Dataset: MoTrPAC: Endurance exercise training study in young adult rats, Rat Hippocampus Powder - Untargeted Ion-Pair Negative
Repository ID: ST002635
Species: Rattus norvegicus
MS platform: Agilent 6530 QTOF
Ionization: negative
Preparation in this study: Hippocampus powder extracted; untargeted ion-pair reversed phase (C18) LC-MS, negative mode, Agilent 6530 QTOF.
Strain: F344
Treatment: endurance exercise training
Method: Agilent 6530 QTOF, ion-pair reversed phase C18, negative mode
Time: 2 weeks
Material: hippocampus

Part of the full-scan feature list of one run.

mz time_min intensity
561.484 17.10 1.1e3
947.970 17.12 2.1e3
1012.862 17.12 1.6e3
845.566 17.12 1.6e3
572.312 17.12 1.2e3
738.523 17.12 1.1e3
536.226 17.12 1.1e3
958.964 17.13 1.6e3
734.620 17.13 1.5e3
857.531 17.13 1.0e3
957.473 17.15 1.4e3
615.535 17.15 1.3e3
948.976 17.15 1.1e3
1116.512 17.17 4.9e3
564.345 17.17 3.4e3
1118.014 17.17 2.2e3
818.586 17.17 2.1e3
391.286 17.17 1.9e3
394.257 17.17 1.4e3
545.282 17.17 1.0e3
391.283 17.18 2.4e3
1105.039 17.18 1.8e3
977.912 17.18 1.2e3
836.623 17.18 1.1e3
1159.001 17.20 2.6e3
774.587 17.20 1.5e3
1137.513 17.20 1.5e3
862.630 17.20 1.2e3
1118.514 17.20 1.0e3
780.569 17.22 1.3e3
858.546 17.22 1.0e3
880.636 17.23 4.2e3
1095.024 17.23 3.6e3
446.331 17.23 3.3e3
494.328 17.23 1.4e3
130.945 17.23 1.0e3
1180.003 17.23 9.9e2
943.586 17.25 2.3e3
835.551 17.25 1.3e3
960.602 17.25 1.2e3
989.503 17.25 9.8e2
1020.596 17.25 9.8e2
743.647 17.27 1.4e3
489.024 17.27 1.1e3
861.558 17.27 1.0e3
409.312 17.28 3.8e3
472.346 17.28 3.4e3
821.632 17.28 1.3e3
767.561 17.30 3.2e3
741.648 17.30 2.5e3
387.027 17.30 1.6e3
1076.527 17.30 1.4e3
853.555 17.30 1.2e3
557.323 17.30 1.1e3
598.515 17.30 9.9e2
708.548 17.32 1.4e3
836.612 17.32 1.4e3
473.349 17.32 1.4e3
864.499 17.32 1.3e3
818.530 17.32 1.3e3
857.568 17.32 1.1e3
377.194 17.32 1.1e3
872.570 17.33 2.4e3
742.650 17.33 1.9e3
747.610 17.33 1.7e3
652.597 17.35 3.0e3
886.587 17.35 2.2e3
887.580 17.35 2.0e3
781.571 17.35 1.8e3
783.557 17.35 1.3e3
1076.035 17.35 1.2e3
797.562 17.35 9.8e2
821.567 17.37 3.1e3
768.522 17.37 1.6e3
863.487 17.37 1.4e3
595.995 17.37 1.2e3
847.565 17.38 4.1e3
813.590 17.38 1.4e3
725.624 17.38 1.3e3
733.549 17.38 1.3e3
669.447 17.42 1.0e3
867.588 17.43 3.6e3
788.548 17.43 3.1e3
864.601 17.43 2.1e3
861.628 17.43 1.5e3
954.654 17.43 1.3e3
704.574 17.45 3.4e3
413.328 17.45 3.1e3
942.585 17.45 2.6e3
819.634 17.45 2.6e3
848.566 17.45 2.0e3
859.546 17.45 1.7e3
737.532 17.45 1.5e3
870.568 17.47 4.8e3
746.615 17.47 3.3e3
801.612 17.47 2.5e3
390.001 17.47 1.4e3
816.576 17.48 4.0e3
670.629 17.48 3.2e3
